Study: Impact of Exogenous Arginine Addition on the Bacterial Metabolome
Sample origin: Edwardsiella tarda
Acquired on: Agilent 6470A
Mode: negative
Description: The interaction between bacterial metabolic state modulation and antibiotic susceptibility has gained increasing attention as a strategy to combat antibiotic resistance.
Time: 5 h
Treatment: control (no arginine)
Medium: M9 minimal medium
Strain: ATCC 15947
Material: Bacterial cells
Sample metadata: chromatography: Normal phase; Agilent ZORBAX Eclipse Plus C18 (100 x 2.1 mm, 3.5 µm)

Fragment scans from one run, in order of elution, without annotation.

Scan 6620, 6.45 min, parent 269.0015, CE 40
strong (>30%): 269.005 248.996 228.988 78.958 72.992
medium (5-30%): 240.989 220.983 209.002 202.992 200.997 200.880 195.138 188.996 182.987 178.992 172.885 154.991 152.995 129.055 116.994 108.990
weak (<5%): 139.075

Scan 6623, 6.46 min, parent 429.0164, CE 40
strong (>30%): 408.994 388.989 368.978 360.988 348.988 340.981 328.981 320.994 305.000 302.983 300.989 290.987 284.995 280.985 264.985 256.984 252.988 240.988
medium (5-30%): 272.997 214.992 112.984 78.958

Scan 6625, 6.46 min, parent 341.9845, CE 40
strong (>30%): 341.984 64.969
medium (5-30%): 322.990 302.983 206.897 121.990 91.980 63.961
weak (<5%): 301.991 282.999 282.979 281.987 274.077 262.992 256.983 242.986 234.997 228.988 216.988 138.909 79.956 68.994

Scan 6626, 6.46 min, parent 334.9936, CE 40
strong (>30%): 334.990 314.984 294.978 266.985 228.988
medium (5-30%): 306.980 274.993 264.989 247.000 244.983 226.992 218.987 216.989 210.999 190.992 178.992 170.987 154.991 142.992 130.943 116.994 115.919

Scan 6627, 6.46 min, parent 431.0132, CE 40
strong (>30%): 410.991 390.980 370.990 350.983 342.984 330.978 326.987 314.987 306.978 302.984 278.987 264.988 246.998 240.990
medium (5-30%): 346.996 340.987 287.011 256.985 226.992 222.999 202.992 92.995

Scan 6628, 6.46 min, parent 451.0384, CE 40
strong (>30%): 430.992 410.986 390.986 370.988 350.981 346.991 330.984 326.988 314.986 307.016 306.981 287.013 284.975 278.985 267.010 246.998 240.989 226.992 219.039
medium (5-30%): 324.994 322.993 302.986

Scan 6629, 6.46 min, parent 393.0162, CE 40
strong (>30%): 372.989 352.981 332.995 312.989 292.982 264.988 116.927
medium (5-30%): 324.987 306.980 304.980 302.984 288.991 284.997 278.987 276.988 266.985 256.983 240.988 228.989 216.989 112.984 92.994

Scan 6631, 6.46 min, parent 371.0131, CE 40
strong (>30%): 350.983 330.987 310.994 302.984 290.984 286.991 266.985 264.988 262.992 242.986 216.988 92.994
medium (5-30%): 304.985 270.998 250.992 244.983 240.989 235.926 214.992 178.992 116.995 68.994

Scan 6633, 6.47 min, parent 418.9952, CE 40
strong (>30%): 418.997 398.988 378.988 374.245
medium (5-30%): 358.990 338.983 330.983 318.984 314.986 302.986 295.017 294.981 290.984 270.999 266.985 264.989 255.007 252.989 234.998 228.989 218.960 216.990

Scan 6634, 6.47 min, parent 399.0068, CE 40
strong (>30%): 378.991 358.992 338.983 318.977 298.994 290.984 252.988
medium (5-30%): 330.984 310.992 302.987 288.991 272.996 271.000 268.982 266.987 255.005 240.990 234.998 228.989 214.992 194.924 92.928

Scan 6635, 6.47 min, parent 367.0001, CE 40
strong (>30%): 346.991 326.984 306.977 286.992 278.984 240.989
medium (5-30%): 318.984 298.994 290.986 282.981 276.990 266.984 259.000 238.991 222.999 221.107 216.988 202.992 190.992 178.992 116.994 92.994

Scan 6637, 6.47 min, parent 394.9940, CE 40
strong (>30%): 374.988 354.982 334.988 326.983 314.984 268.983 240.988 227.201 190.928 146.937
medium (5-30%): 306.977 295.002 290.988 288.990 278.983 271.000 264.988 250.992 238.993 219.840 202.992 102.948

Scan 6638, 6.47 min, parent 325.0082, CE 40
strong (>30%): 304.986 284.998 264.988
medium (5-30%): 276.989 256.982 254.984 244.980 240.990 228.988 224.996 218.986 218.166 218.139 216.988 214.992 197.002 190.993 178.991 92.995 68.994
weak (<5%): 194.987 111.005

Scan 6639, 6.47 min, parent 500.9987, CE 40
strong (>30%): 500.994 481.005 420.996 357.015 356.978 337.009 317.003 296.995 290.985 276.989
medium (5-30%): 461.003 440.994 400.996 396.988 377.025 376.982 328.985 312.991 278.986 264.989 240.989 216.989

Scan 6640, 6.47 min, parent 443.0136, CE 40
strong (>30%): 423.000 402.989 382.991 362.986 342.978 314.984 290.986 276.991 240.988 238.932 218.139 112.984 102.956 68.995
medium (5-30%): 374.989 354.985 322.993 274.993 268.984 258.999 238.992 226.993

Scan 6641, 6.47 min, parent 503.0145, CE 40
strong (>30%): 435.248 290.985 267.233 219.163
medium (5-30%): 483.006 462.999 443.000 435.958 423.000 402.992 382.989 358.996 354.986 338.988 326.987 318.981 311.975 252.990 216.989 154.991 92.995 68.994

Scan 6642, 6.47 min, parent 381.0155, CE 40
strong (>30%): 360.990 340.980 320.994 300.989 290.986 252.988
medium (5-30%): 314.988 296.996 294.981 292.981 280.980 276.990 272.994 266.985 264.989 256.984 228.988 216.989 214.992 178.991 152.995 78.958

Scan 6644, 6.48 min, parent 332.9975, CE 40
strong (>30%): 312.987 292.986 273.000 266.985 264.988 252.988 244.981 228.988 218.043 216.989 178.992
medium (5-30%): 284.997 269.003 248.995 226.993 206.987 197.002 176.995 140.994 116.995 112.984 92.995

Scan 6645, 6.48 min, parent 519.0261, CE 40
strong (>30%): 375.004 354.999 334.991 314.985 134.046 78.958
medium (5-30%): 499.014 458.996 438.993 418.989 398.990 395.013 328.985 312.991 278.985 264.990 248.098 222.794 210.999 112.984 96.968 92.995

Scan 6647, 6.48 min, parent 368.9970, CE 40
strong (>30%): 368.992 348.987 328.980 288.987
medium (5-30%): 308.992 302.984 300.987 284.994 282.980 280.981 278.984 268.982 264.990 254.984 252.988 244.983 240.988 218.796 216.988 202.991 178.991 164.926

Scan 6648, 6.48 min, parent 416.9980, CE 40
strong (>30%): 416.996 396.986 376.984 356.978 336.986 290.985 288.987 272.995 252.989
medium (5-30%): 328.980 326.988 316.982 313.009 308.996 293.005 268.984 266.987 264.990 248.996 240.987 228.989 216.990

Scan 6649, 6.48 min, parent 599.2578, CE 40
strong (>30%): 463.283 295.264
medium (5-30%): 531.272 219.085 78.958
weak (<5%): 455.012 435.003 430.994 394.990 390.980 374.992 326.989 296.267 291.869 290.986 240.988 190.926 185.021 154.991 152.995 112.984 92.994

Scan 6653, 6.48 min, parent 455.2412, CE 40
strong (>30%): 455.241 290.985 287.223
medium (5-30%): 434.994 414.985 394.986 374.987 354.978 351.004 346.992 330.999 326.984 310.992 286.994 285.207 269.213 240.988 78.958
weak (<5%): 288.990 276.990 266.985 112.984

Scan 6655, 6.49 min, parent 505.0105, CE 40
strong (>30%): 505.010 380.992 360.988 340.982 290.986
medium (5-30%): 485.007 465.003 444.994 424.995 404.984 401.005 376.985 314.988 288.987 281.003 267.233 264.989 253.217 252.989 240.990 164.927 78.958

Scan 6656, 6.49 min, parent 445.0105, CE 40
strong (>30%): 424.992 404.987 384.987 364.981 336.992 324.991 320.997 300.990 290.986 288.990 280.985 276.990 272.996 252.989
medium (5-30%): 344.994 338.989 318.983 316.985 314.987 228.989 204.989 104.953

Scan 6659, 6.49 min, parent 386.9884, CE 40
strong (>30%): 366.988 346.991 326.983 306.982 290.986 286.993 282.979 278.982 240.988 222.998 218.930 216.989
medium (5-30%): 338.987 318.977 316.982 302.986 263.016 254.985 251.125 243.007 202.992 112.985

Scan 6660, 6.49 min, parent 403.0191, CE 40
strong (>30%): 382.998 362.987 342.978 322.992 316.981 314.984 302.983 298.991 278.983 274.992 266.984 256.984 228.988 130.943 115.920
medium (5-30%): 276.991 267.233 264.990 254.987 226.992 178.992 92.994

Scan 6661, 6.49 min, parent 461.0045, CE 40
strong (>30%): 440.993 420.991 400.985 380.976 360.992 352.984 340.986 314.986 312.992 288.990 276.985 264.987 240.989 229.009
medium (5-30%): 334.983 292.981 290.986 272.994 268.982 252.988 247.000 92.994

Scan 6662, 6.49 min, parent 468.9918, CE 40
strong (>30%): 468.998 448.988 428.987 388.990 345.019 325.009 305.003 284.995 264.989
medium (5-30%): 408.992 368.989 364.985 344.977 316.985 302.987 300.991 278.986 266.987 252.987 228.989 216.988 112.984

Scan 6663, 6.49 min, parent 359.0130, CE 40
strong (>30%): 342.961 338.983 318.977 298.992 290.984 278.982 268.941 254.985 250.992
medium (5-30%): 284.973 274.991 270.998 268.983 258.997 252.988 240.989 230.985 228.988 222.997 204.989 202.992 92.994

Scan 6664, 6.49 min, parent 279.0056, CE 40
strong (>30%): 279.010 259.001 238.993 218.986 210.999 190.992
medium (5-30%): 261.150 250.993 231.008 230.986 228.990 202.992 192.989 152.995 140.995 116.994 96.959 92.994
weak (<5%): 188.997 166.993 142.992 115.920

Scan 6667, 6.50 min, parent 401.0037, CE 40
strong (>30%): 380.991 360.989 340.980 320.994 300.987 290.985
medium (5-30%): 352.984 314.988 312.989 296.997 294.977 292.981 280.985 276.989 266.985 264.988 256.982 252.987 248.996 228.988 220.000 216.988

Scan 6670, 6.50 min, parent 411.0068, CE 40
strong (>30%): 390.986 370.989 350.984 330.977 302.985 274.886 264.988 217.875 206.897
medium (5-30%): 342.984 340.986 322.993 310.995 300.991 290.991 278.988 276.989 266.988 262.994 240.990 214.993 156.920

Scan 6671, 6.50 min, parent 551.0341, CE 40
strong (>30%): 407.012 387.005 366.999 346.992 326.986 276.990 219.237
medium (5-30%): 531.014 511.013 491.002 470.996 450.996 427.017 410.990 364.985 340.984 324.985 290.987 270.998 252.989 219.264 112.984

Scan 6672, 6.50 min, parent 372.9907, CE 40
strong (>30%): 372.993 352.981 332.997 312.989 292.982 266.986 264.989 248.995 228.989
medium (5-30%): 357.014 304.986 302.987 290.187 284.998 269.005 242.985 232.109 226.992 218.226 216.988 178.991 92.994

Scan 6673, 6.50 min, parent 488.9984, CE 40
strong (>30%): 489.004 469.003 448.999 428.989 408.987 388.988 352.855 278.987 253.216 217.965
medium (5-30%): 421.236 342.981 340.997 320.994 314.987 312.991 276.991 266.984 264.990 252.989 217.992 148.956

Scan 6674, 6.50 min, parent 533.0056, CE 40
strong (>30%): 464.285 296.267 295.264
medium (5-30%): 533.010 512.998 465.287 433.000 408.989 369.015 368.976 349.009 340.981 329.004 318.981 308.996 302.985 297.270 290.985 288.989 276.988 252.989 78.958

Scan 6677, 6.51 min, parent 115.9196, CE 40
strong (>30%): 115.920 99.925
weak (<5%): 100.925

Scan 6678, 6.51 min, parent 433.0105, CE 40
strong (>30%): 433.006 412.990 392.979 372.987 352.980 284.973 240.988
medium (5-30%): 364.984 326.987 324.988 312.987 308.996 306.980 304.986 302.984 288.988 278.986 276.988 268.981 268.944 264.990 228.989

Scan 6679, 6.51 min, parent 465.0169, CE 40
strong (>30%): 296.267
medium (5-30%): 297.270 295.264 267.233
weak (<5%): 445.006 424.996 404.984 384.994 320.996 300.989 296.186 290.986 280.984 252.987 218.898 185.021 167.011 110.984 78.958 74.065

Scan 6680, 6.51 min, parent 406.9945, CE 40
strong (>30%): 406.994 386.988 366.987 346.989 326.984
medium (5-30%): 340.985 338.988 318.977 316.986 307.000 302.988 298.996 290.984 280.985 276.990 266.987 254.986 252.990 240.989 152.995 92.994 68.995

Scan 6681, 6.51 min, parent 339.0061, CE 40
strong (>30%): 318.985 298.992 290.985 278.983 254.985 250.993 96.959
medium (5-30%): 268.983 259.003 252.987 248.996 240.989 238.991 232.983 230.985 228.989 222.999 218.868 204.989 202.991 116.995 92.994

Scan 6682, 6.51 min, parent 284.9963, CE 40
strong (>30%): 264.988 244.983 216.989 178.992
medium (5-30%): 268.943 256.983 236.996 228.988 224.996 220.873 214.993 197.002 194.987 176.996 154.992 148.957 128.995 116.995 115.920 78.958
weak (<5%): 204.990 130.943

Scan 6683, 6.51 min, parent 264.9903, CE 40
strong (>30%): 264.989 244.982 216.989
medium (5-30%): 224.996 178.992
weak (<5%): 214.992 205.008 204.989 197.002 196.867 194.986 185.000 176.994 166.991 154.991 131.048 128.994 116.994 112.984 96.958 79.956 68.994

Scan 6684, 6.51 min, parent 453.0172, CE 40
strong (>30%): 248.960 112.984
medium (5-30%): 432.993 412.986 392.987 372.991 352.980 348.987 332.995 328.979 324.991 288.991 285.206 276.991 240.989 228.990 180.972
weak (<5%): 326.988 312.994 308.997 278.986 268.985

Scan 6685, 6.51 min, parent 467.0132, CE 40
strong (>30%): 446.997 426.993 406.990 386.988 366.984 358.992 342.994 340.984 338.983 322.991 302.984 290.987 278.986 252.989
medium (5-30%): 300.990 298.995 282.998 280.984 228.989 214.992 92.994 68.994

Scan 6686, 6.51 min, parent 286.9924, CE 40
strong (>30%): 286.991 266.985
medium (5-30%): 247.000 238.993 226.992 220.983 218.986 216.989 206.985 190.992 178.990 170.988 154.992 116.994
weak (<5%): 202.991 198.997 192.988 179.009 176.993 142.991 140.994 92.995

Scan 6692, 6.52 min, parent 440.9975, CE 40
strong (>30%): 440.993 420.992 400.990 380.984 360.992 352.981 336.989 316.981 314.984 266.986 219.940
medium (5-30%): 356.994 340.982 332.997 312.991 304.914 292.981 276.990 264.989 243.195 174.955 152.995

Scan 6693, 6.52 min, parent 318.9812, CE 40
strong (>30%): 318.984 298.993 278.983 251.126
medium (5-30%): 290.986 270.982 259.001 254.984 250.992 238.992 232.984 228.988 204.989 202.992 190.992 182.987 168.988 166.993 154.991 118.991 116.995 92.994

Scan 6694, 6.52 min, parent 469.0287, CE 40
strong (>30%): 428.984 388.990 345.019 325.008 305.003 284.995 278.985 264.989 219.002
medium (5-30%): 449.005 408.995 368.996 364.985 348.993 328.987 316.985 314.989 300.990 292.986 276.991 266.988 92.995

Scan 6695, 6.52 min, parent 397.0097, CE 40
strong (>30%): 376.992 356.985 336.988 328.979 316.989 290.985 288.987 268.980 240.988 192.928 146.922 90.932
medium (5-30%): 326.987 308.997 296.997 293.002 276.987 272.994 252.985 216.989 112.984 68.995

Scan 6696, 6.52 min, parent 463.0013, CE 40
strong (>30%): 295.264
weak (<5%): 295.344 185.021 167.010 110.984 78.958

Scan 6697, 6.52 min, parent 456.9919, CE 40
strong (>30%): 436.989 416.993 396.989 376.983 368.982 356.993 336.992 330.983 326.984 302.986 290.986 288.990 288.225 264.990 240.989
medium (5-30%): 340.984 316.982 308.998 266.984 112.985 92.995 68.994

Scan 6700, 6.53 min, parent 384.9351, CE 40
strong (>30%): 112.984
medium (5-30%): 364.982 344.975 324.988 316.980 304.980 278.985 276.987 248.960 240.988 180.972
weak (<5%): 296.996 281.002 268.985 266.986 264.989 260.996 228.988 219.952 216.989 116.994 92.995

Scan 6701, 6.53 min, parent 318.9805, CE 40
strong (>30%): 318.984 298.993 278.983 251.126
medium (5-30%): 290.986 270.982 259.000 254.985 250.993 238.992 232.983 218.986 204.989 202.992 182.987 168.988 166.991 154.991 118.991 116.994 112.984 92.994

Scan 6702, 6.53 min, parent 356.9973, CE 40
strong (>30%): 356.994 336.988 316.980 296.996 276.988 268.982 266.985
medium (5-30%): 308.997 292.984 290.985 288.988 256.984 252.990 240.988 228.988 218.241 204.989 202.992 154.991 116.994 92.995 68.995

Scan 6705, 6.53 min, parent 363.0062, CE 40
strong (>30%): 342.981 322.992 302.983
medium (5-30%): 318.978 314.983 294.976 282.999 274.993 272.996 266.986 262.993 256.983 252.989 234.998 228.989 226.993 226.965 219.878 214.992 168.988 158.977 130.982

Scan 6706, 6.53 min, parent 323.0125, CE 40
strong (>30%): 302.983 282.975 262.993 216.989
medium (5-30%): 274.991 272.993 266.983 256.982 254.983 252.988 242.986 236.992 235.000 232.981 214.990 198.997 192.987 178.992 166.990 116.994 92.995 68.994

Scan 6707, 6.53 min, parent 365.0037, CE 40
strong (>30%): 344.982 324.987 316.980 304.990 284.996 278.984 276.989 264.987 256.979 228.988 220.123
medium (5-30%): 296.996 266.987 240.988 238.993 229.913 218.987 216.990 190.992 179.936 103.919 87.924

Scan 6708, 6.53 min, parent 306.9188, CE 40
strong (>30%): 286.991 266.984 102.956
medium (5-30%): 278.984 263.107 259.000 247.000 242.984 240.988 238.992 226.992 220.983 218.986 216.989 190.992 170.986 116.994 112.984 92.994
weak (<5%): 170.943 154.992 128.996

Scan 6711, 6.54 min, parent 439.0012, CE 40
strong (>30%): 438.998 418.991 398.990 378.978 358.989 338.984 241.181
medium (5-30%): 352.988 350.989 330.977 314.989 302.981 298.994 290.989 266.988 264.989 242.184 216.990 214.993 92.995 78.958 68.994

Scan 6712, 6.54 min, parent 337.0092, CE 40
strong (>30%): 316.980 296.997 276.987 266.986
medium (5-30%): 317.989 288.987 268.982 268.870 256.981 252.991 248.995 240.989 228.988 218.182 204.989 202.993 200.880 190.992 154.992 116.994 92.994 68.995

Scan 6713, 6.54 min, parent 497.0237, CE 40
strong (>30%): 477.003 456.994 436.994 416.991 396.993 376.993 373.005 353.001 332.994 326.988 312.988 302.987 300.990 299.223 292.986 284.996 264.989 218.846 218.819
medium (5-30%): 350.986 92.994 78.958
